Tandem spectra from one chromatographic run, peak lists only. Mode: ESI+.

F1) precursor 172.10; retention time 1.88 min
89.0687 | 13
94.9273 | 6
95.9161 | 10
112.0237 | 19
112.9486 | 43
114.0532 | 18
116.0364 | 14
125.9582 | 15
129.0663 | 4
130.0325 | 50
130.8898 | 27
144.0690 | 16
153.9503 | 100
155.1528 | 8

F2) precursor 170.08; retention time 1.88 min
97.9488 | 5
109.9179 | 9
110.9145 | 19
124.0255 | 14
125.0131 | 5
126.0399 | 6
127.9838 | 94
138.0102 | 6
142.1380 | 19
152.0017 | 100
152.9795 | 10

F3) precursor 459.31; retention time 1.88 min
229.0294 | 12
260.2263 | 10
326.2497 | 10
333.2688 | 8
344.1907 | 13
354.9370 | 17
364.7259 | 10
383.1165 | 7
394.7319 | 12
423.1895 | 11
428.3157 | 15
429.0164 | 15
434.8032 | 7
437.3825 | 7
438.2005 | 15
441.1743 | 100
442.1121 | 46
449.9478 | 22

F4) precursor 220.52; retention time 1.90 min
128.0411 | 5
132.1104 | 6
151.0131 | 6
160.0078 | 13
160.9484 | 12
161.9622 | 7
174.0349 | 17
174.8985 | 17
175.9354 | 11
176.9993 | 8
177.9962 | 11
179.0653 | 12
187.1695 | 6
191.9429 | 24
193.1359 | 17
201.9951 | 100
203.0728 | 62
204.1070 | 7

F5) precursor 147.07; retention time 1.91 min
72.9959 | 12
86.9740 | 15
98.9818 | 4
100.9292 | 9
101.9807 | 5
105.8964 | 10
111.1134 | 6
115.0078 | 30
128.9312 | 100

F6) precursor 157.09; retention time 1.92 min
93.0598 | 4
96.9520 | 5
98.9631 | 5
110.9295 | 13
114.8784 | 7
115.8806 | 5
124.9785 | 5
138.9302 | 100

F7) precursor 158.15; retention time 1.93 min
73.9423 | 4
84.0248 | 5
87.8927 | 11
97.9612 | 11
98.9347 | 7
99.9804 | 10
101.9673 | 100
106.9973 | 14
112.1120 | 8
115.9935 | 18
125.9375 | 5
130.1122 | 5
139.9823 | 69
141.0403 | 9

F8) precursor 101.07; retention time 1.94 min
59.0115 | 37
70.9829 | 5
82.9118 | 100

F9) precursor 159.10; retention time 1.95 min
97.1234 | 6
98.9816 | 5
101.9711 | 18
102.9391 | 5
113.0095 | 13
113.8402 | 5
116.8895 | 7
122.9936 | 8
126.8582 | 21
130.9043 | 5
140.9170 | 100
142.0316 | 6
150.1450 | 6

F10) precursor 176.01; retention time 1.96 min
60.0152 | 6
84.9362 | 5
98.0433 | 7
98.9498 | 14
115.0133 | 7
116.0785 | 10
116.9823 | 14
120.0455 | 8
129.9561 | 15
132.0983 | 5
133.8411 | 7
135.0939 | 8
140.0570 | 24
148.1252 | 18
155.9679 | 4
157.1107 | 100
157.9881 | 71
167.2098 | 8

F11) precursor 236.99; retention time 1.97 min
136.9496 | 5
147.9691 | 5
155.1166 | 5
165.1372 | 7
174.9091 | 5
177.0243 | 16
178.1417 | 8
179.0587 | 10
190.1483 | 6
191.0464 | 10
192.0417 | 16
193.1773 | 8
194.0983 | 7
194.9978 | 20
209.0395 | 19
218.0605 | 35
219.1342 | 100
220.1859 | 14

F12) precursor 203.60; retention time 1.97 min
123.0063 | 8
125.8855 | 27
128.0568 | 11
137.9470 | 11
143.0244 | 12
143.9641 | 14
157.0575 | 12
158.0103 | 23
159.1189 | 21
161.0111 | 19
161.9298 | 100
163.0940 | 25
168.0397 | 21
175.0777 | 26
176.2070 | 31
180.8360 | 13
184.9729 | 47
186.0409 | 92

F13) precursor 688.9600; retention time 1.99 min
332.1599 | 9
386.3947 | 4
408.1294 | 11
513.0673 | 6
517.9760 | 7
528.2553 | 5
542.2359 | 8
555.8362 | 6
565.7906 | 5
584.3350 | 7
588.1692 | 15
627.3359 | 10
634.0375 | 5
658.3182 | 25
670.2254 | 53
671.0902 | 100
672.1607 | 10
679.2371 | 12

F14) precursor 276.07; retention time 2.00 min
143.1725 | 17
160.1789 | 8
195.8853 | 9
216.0708 | 26
217.9856 | 7
219.2110 | 7
230.0310 | 25
232.1555 | 8
233.1459 | 8
234.0050 | 6
234.9383 | 22
240.1873 | 26
244.0247 | 9
246.2842 | 7
248.1729 | 19
248.9373 | 5
253.0268 | 10
258.0875 | 100

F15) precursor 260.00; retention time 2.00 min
129.0676 | 14
147.0111 | 11
156.1643 | 16
199.0522 | 10
200.1539 | 21
201.1408 | 10
214.1313 | 11
214.9470 | 13
216.2271 | 11
218.1299 | 14
218.8602 | 67
223.0882 | 11
224.1696 | 14
231.1989 | 10
232.1019 | 17
241.0777 | 65
242.0307 | 100
243.0047 | 19

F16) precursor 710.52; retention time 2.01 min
344.0163 | 16
486.3619 | 23
489.2193 | 16
506.0790 | 39
546.3411 | 32
557.8012 | 17
590.0505 | 38
606.2017 | 17
612.2162 | 87
622.3041 | 49
647.9669 | 20
650.9846 | 17
666.4193 | 37
667.2894 | 27
674.2288 | 37
675.5538 | 20
692.1682 | 100
693.3185 | 76

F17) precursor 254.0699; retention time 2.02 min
87.9325 | 7
101.9587 | 12
113.8733 | 7
147.9518 | 13
161.9859 | 10
180.0683 | 11
194.1435 | 11
195.0715 | 11
208.1777 | 17
208.9852 | 11
210.1494 | 11
218.0200 | 9
218.9960 | 7
225.1361 | 7
226.0540 | 14
235.0260 | 20
235.9933 | 100
236.9517 | 28

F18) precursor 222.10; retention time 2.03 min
88.0743 | 7
115.9760 | 8
129.9931 | 11
148.0062 | 35
160.0070 | 4
162.1384 | 11
176.0080 | 14
178.0159 | 12
180.0613 | 6
180.8112 | 7
192.0381 | 4
194.1428 | 6
203.9844 | 100
205.1881 | 8
207.0631 | 7

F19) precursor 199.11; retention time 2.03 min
110.0516 | 11
139.0030 | 100
157.9566 | 9
162.9721 | 5
181.0166 | 24

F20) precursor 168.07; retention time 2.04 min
98.0616 | 9
107.9987 | 10
110.9653 | 5
111.9560 | 6
121.8851 | 7
123.9625 | 12
125.8860 | 100
126.8748 | 6
137.9063 | 11
140.0762 | 21
141.1636 | 6
149.9458 | 56
150.9650 | 9

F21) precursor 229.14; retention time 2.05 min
128.8437 | 27
142.1788 | 10
146.9962 | 23
166.9413 | 6
168.9195 | 5
170.0860 | 8
183.8909 | 6
193.0026 | 11
200.9386 | 7
211.0300 | 100
211.9969 | 4

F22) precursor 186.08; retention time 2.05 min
125.8567 | 31
127.0519 | 7
137.9281 | 5
140.0675 | 8
141.8719 | 5
144.0093 | 27
149.9908 | 5
167.9980 | 100
168.9346 | 8

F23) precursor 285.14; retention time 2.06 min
172.9364 | 5
212.9831 | 5
213.9620 | 5
225.0140 | 18
225.9442 | 16
235.1675 | 9
239.2172 | 50
240.0005 | 6
241.1340 | 8
243.0984 | 6
249.1825 | 12
252.0234 | 31
255.0773 | 6
266.1139 | 9
267.0596 | 92
268.0518 | 17
268.9225 | 9
270.0812 | 100

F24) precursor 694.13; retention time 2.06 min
369.9074 | 14
459.2810 | 9
494.7240 | 16
525.9226 | 12
556.4689 | 14
570.4202 | 14
596.3671 | 11
604.8354 | 13
612.8066 | 16
622.4437 | 15
631.9067 | 26
632.4496 | 11
648.2216 | 29
650.1810 | 21
658.3198 | 21
667.0045 | 38
675.9618 | 100
684.4999 | 19

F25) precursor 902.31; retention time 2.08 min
346.2968 | 22
372.2816 | 10
434.1541 | 11
511.2047 | 12
561.7950 | 8
609.4211 | 13
739.2520 | 15
751.1373 | 27
753.3637 | 13
827.1699 | 11
830.3823 | 7
843.3157 | 16
845.8677 | 26
866.4080 | 30
877.4498 | 13
883.2343 | 18
884.2133 | 100

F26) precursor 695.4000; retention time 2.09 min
296.2189 | 26
342.3277 | 24
360.1643 | 28
411.3939 | 21
448.5046 | 27
483.2471 | 27
503.4102 | 23
516.5664 | 21
583.2404 | 52
596.0875 | 29
631.5016 | 21
634.2136 | 25
669.5299 | 28
673.7480 | 31
677.2400 | 100
678.0731 | 51
685.7056 | 64
687.3788 | 34

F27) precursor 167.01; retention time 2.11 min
107.0547 | 9
110.9496 | 100
121.0127 | 14
122.1391 | 6
124.9777 | 82
139.0501 | 19
139.9678 | 24
148.9511 | 53
150.0673 | 33

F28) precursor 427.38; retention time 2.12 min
128.9009 | 7
268.9902 | 14
287.0086 | 10
339.2231 | 5
363.0350 | 7
364.8574 | 6
366.1781 | 7
367.0752 | 7
380.7414 | 7
382.0742 | 20
383.1658 | 9
391.1905 | 7
391.9360 | 12
409.1140 | 100
410.0177 | 62
411.4058 | 9
417.9381 | 28
418.9517 | 6

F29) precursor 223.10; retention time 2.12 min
124.9952 | 5
129.9765 | 6
147.8568 | 6
163.0425 | 43
164.0075 | 13
164.9433 | 6
166.9339 | 5
176.9848 | 62
178.0462 | 8
179.1077 | 13
181.0373 | 7
193.0171 | 6
194.9584 | 25
204.0360 | 23
204.9375 | 100
205.9683 | 11
207.0435 | 10
214.1662 | 13

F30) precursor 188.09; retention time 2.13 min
83.9553 | 6
109.9302 | 6
111.0870 | 8
125.0551 | 6
125.8511 | 26
127.9939 | 40
128.8408 | 10
142.0118 | 29
143.0977 | 7
145.9509 | 26
146.9929 | 7
151.9764 | 11
156.0697 | 25
159.1772 | 6
160.0849 | 9
170.0328 | 100
170.9081 | 16
178.9321 | 10

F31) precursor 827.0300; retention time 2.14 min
524.5737 | 31
560.1312 | 32
601.3082 | 34
630.1840 | 23
652.8090 | 25
667.0142 | 40
681.6867 | 52
714.5884 | 24
751.5374 | 37
766.2986 | 31
782.1730 | 46
783.1819 | 88
790.3044 | 38
790.9880 | 27
795.1077 | 73
808.2632 | 100
809.2938 | 56
812.2380 | 26

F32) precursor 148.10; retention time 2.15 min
88.0649 | 6
98.0363 | 5
102.0132 | 33
103.9030 | 12
119.9865 | 14
129.9451 | 100
130.9949 | 8

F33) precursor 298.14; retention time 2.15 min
192.1231 | 5
210.9963 | 6
232.9982 | 6
236.0632 | 7
238.1351 | 33
239.1337 | 13
252.2462 | 17
253.1290 | 6
254.2122 | 26
256.7369 | 6
261.3192 | 8
262.1440 | 16
270.0496 | 8
279.1716 | 12
280.0664 | 100
281.0075 | 38
282.1134 | 6
289.3090 | 8

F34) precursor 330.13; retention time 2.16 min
171.1565 | 6
184.0605 | 13
212.0492 | 7
212.9170 | 6
228.1617 | 7
241.8567 | 6
244.1908 | 11
268.0025 | 18
271.0386 | 11
283.8958 | 15
286.1108 | 18
294.0592 | 16
307.8213 | 7
311.3887 | 14
312.1025 | 100
312.9213 | 13
313.9405 | 8
321.0882 | 6

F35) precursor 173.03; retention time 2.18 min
130.0528 | 12
131.8930 | 100
155.0467 | 14

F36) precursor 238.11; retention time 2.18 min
150.1585 | 5
178.0937 | 10
178.9545 | 5
180.1723 | 4
193.0000 | 11
194.1152 | 13
196.1300 | 4
197.0276 | 10
202.0126 | 8
207.1998 | 9
220.0720 | 100
221.0954 | 15

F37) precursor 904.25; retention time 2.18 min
654.3183 | 12
686.1505 | 62
710.0358 | 12
744.0785 | 11
772.3627 | 43
791.7953 | 34
798.7989 | 17
805.5348 | 12
807.5568 | 13
822.2416 | 17
825.9130 | 31
842.0221 | 21
854.1425 | 14
860.2836 | 69
874.1450 | 16
885.6254 | 42
886.2556 | 100
887.1669 | 14

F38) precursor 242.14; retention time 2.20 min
148.0688 | 34
157.1570 | 9
166.0816 | 9
170.1531 | 5
178.9586 | 5
179.8652 | 4
182.0401 | 18
182.9743 | 6
183.8908 | 9
196.1190 | 13
197.9945 | 4
206.0516 | 6
207.0638 | 5
210.0260 | 4
214.1462 | 7
224.0367 | 100
225.0113 | 14

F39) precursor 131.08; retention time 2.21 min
74.1030 | 8
74.9717 | 5
76.9120 | 4
84.8695 | 62
86.0227 | 12
86.8828 | 19
87.9920 | 10
89.8696 | 91
109.9520 | 43
112.9214 | 100

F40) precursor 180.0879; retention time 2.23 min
94.0763 | 15
95.9646 | 9
100.9882 | 7
110.0145 | 31
111.9987 | 9
119.9415 | 11
121.0421 | 9
124.0531 | 32
134.0500 | 18
135.0679 | 8
136.1263 | 13
136.9908 | 87
138.0285 | 100
148.0654 | 15
151.0763 | 8
152.1494 | 66
162.0331 | 95
163.1000 | 20

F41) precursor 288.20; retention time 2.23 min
156.0537 | 11
157.0531 | 10
158.0317 | 6
175.0014 | 39
200.0575 | 5
228.1662 | 17
229.0772 | 16
242.0417 | 19
242.8828 | 5
244.1148 | 11
245.2032 | 7
252.1550 | 12
253.1992 | 6
254.1011 | 5
260.0001 | 17
270.0574 | 100
271.1009 | 84
279.1135 | 8

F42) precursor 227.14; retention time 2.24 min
83.9274 | 5
113.9117 | 100
153.0552 | 7
157.0046 | 6
165.9969 | 7
167.0161 | 9
168.1104 | 15
180.9548 | 14
182.1663 | 6
182.9350 | 9
185.0212 | 8
191.1347 | 5
195.1189 | 4
197.8851 | 5
209.0742 | 80
209.9546 | 35
218.2184 | 6

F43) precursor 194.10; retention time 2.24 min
125.9649 | 11
133.9575 | 12
136.0616 | 10
136.9636 | 16
137.9923 | 33
148.0731 | 17
149.0226 | 9
150.1389 | 15
150.9730 | 11
152.0309 | 53
152.9645 | 25
162.0083 | 11
162.9604 | 19
164.0020 | 10
166.0145 | 45
175.0112 | 14
176.0613 | 100
176.9989 | 59

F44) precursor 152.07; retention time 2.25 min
82.9172 | 70
109.9795 | 100
110.9285 | 15
124.0580 | 13
133.9946 | 31
134.9198 | 7

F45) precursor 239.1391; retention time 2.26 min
83.9018 | 100
179.0409 | 8
181.1065 | 4
193.0390 | 13
193.9702 | 7
195.0229 | 11
202.9857 | 5
206.9439 | 5
209.2028 | 5
211.0489 | 6
221.0280 | 70
222.0159 | 12
229.9433 | 7

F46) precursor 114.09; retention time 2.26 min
68.9646 | 16
71.9716 | 10
78.8973 | 51
83.9775 | 4
86.0547 | 8
95.9239 | 100
96.8744 | 37

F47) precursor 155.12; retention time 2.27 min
72.9431 | 15
86.0640 | 5
94.9946 | 13
96.0456 | 7
99.0519 | 10
108.9795 | 39
109.9427 | 10
110.9004 | 7
112.0424 | 9
112.9044 | 20
113.9298 | 8
123.0508 | 17
124.8966 | 18
125.9780 | 78
126.9691 | 33
136.9546 | 100
138.0304 | 46
139.9045 | 18

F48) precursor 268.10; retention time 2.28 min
135.9757 | 100
207.9745 | 6
221.9965 | 8
224.1024 | 5
232.0451 | 5
249.0991 | 5
250.0678 | 45
251.0437 | 6

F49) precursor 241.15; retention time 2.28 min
83.9187 | 12
128.1370 | 15
144.0165 | 11
155.0502 | 5
168.2188 | 5
181.0641 | 12
182.0983 | 7
183.1282 | 6
195.1205 | 25
196.0228 | 76
197.1033 | 18
199.0388 | 5
205.0401 | 8
211.1098 | 5
213.1167 | 10
223.0729 | 100
224.0598 | 15
232.2319 | 14

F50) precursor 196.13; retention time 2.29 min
107.0866 | 4
135.9475 | 17
137.1071 | 5
137.9949 | 6
139.9688 | 4
150.0182 | 45
150.9099 | 7
152.0645 | 12
153.0333 | 5
154.0288 | 13
161.1730 | 4
165.9243 | 5
168.0510 | 16
178.0355 | 100
178.9816 | 11
181.0206 | 23

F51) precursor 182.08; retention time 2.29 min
135.9942 | 30
139.9664 | 5
149.9538 | 6
154.0144 | 4
164.0329 | 27
164.9582 | 100

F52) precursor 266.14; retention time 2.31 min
176.2038 | 4
180.1380 | 8
192.0795 | 6
202.0844 | 5
204.1862 | 8
206.0958 | 21
207.1876 | 4
208.1703 | 4
220.1097 | 19
221.1199 | 4
222.1542 | 18
223.0363 | 4
224.0674 | 6
230.1395 | 19
238.1590 | 7
248.0854 | 100
249.1105 | 16

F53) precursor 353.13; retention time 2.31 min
253.1032 | 4
288.9988 | 5
291.0601 | 10
292.0917 | 6
293.0563 | 10
294.0399 | 9
307.0750 | 13
308.1798 | 8
309.1591 | 15
310.0937 | 5
317.0302 | 13
318.0940 | 5
334.0617 | 35
335.1283 | 100
336.0288 | 36
344.2961 | 6

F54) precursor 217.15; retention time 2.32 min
78.8985 | 9
83.0281 | 11
110.9151 | 6
142.1628 | 8
147.0796 | 10
154.9591 | 18
155.9193 | 8
156.9902 | 14
158.1031 | 22
170.9780 | 32
172.0128 | 28
173.1539 | 16
174.0843 | 7
175.0499 | 19
189.0311 | 32
199.0429 | 100
200.0001 | 32
201.8972 | 7

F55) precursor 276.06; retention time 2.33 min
202.0899 | 6
215.1623 | 11
216.0194 | 25
217.1241 | 7
218.1659 | 6
229.2247 | 5
230.0170 | 21
231.0659 | 9
232.1085 | 20
234.1765 | 6
240.0406 | 13
244.1486 | 6
246.9257 | 5
248.2174 | 10
257.1665 | 15
258.0993 | 100
259.0695 | 13
267.2377 | 6

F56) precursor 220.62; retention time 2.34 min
145.9641 | 11
159.0414 | 13
161.0066 | 7
162.0777 | 14
164.0770 | 8
174.1267 | 18
174.9600 | 22
176.1596 | 24
177.0546 | 24
178.0025 | 23
179.0786 | 11
184.1407 | 6
190.1016 | 7
192.0553 | 24
193.0929 | 9
202.0686 | 90
203.0447 | 100
203.9816 | 11

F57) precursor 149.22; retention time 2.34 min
78.8890 | 7
86.8720 | 10
103.0547 | 12
104.9806 | 6
106.9340 | 19
107.9793 | 10
109.0096 | 13
113.0263 | 19
120.9992 | 20
130.9112 | 100
132.0107 | 34
136.9102 | 7
139.9497 | 38

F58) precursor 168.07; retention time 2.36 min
123.8887 | 5
125.9270 | 100
137.9071 | 4
140.1142 | 10
149.9665 | 63
151.0231 | 9

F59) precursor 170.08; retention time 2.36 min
81.9095 | 6
109.8952 | 20
110.9454 | 7
123.9634 | 10
127.9784 | 52
138.0953 | 6
141.9977 | 16
152.0319 | 100
152.9341 | 5
161.0740 | 5

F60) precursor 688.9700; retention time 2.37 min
322.1505 | 8
480.9496 | 8
484.2560 | 6
485.2697 | 9
588.9575 | 9
609.5738 | 5
615.7504 | 7
616.6039 | 8
633.9692 | 8
638.2323 | 7
644.2367 | 6
645.2100 | 14
652.0642 | 11
653.2679 | 11
662.8529 | 16
670.0712 | 73
671.1284 | 100
679.6888 | 7

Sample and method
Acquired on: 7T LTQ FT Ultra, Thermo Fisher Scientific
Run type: pooled QC
Method: reverse phase LC, positive ESI, FT-ICR
Data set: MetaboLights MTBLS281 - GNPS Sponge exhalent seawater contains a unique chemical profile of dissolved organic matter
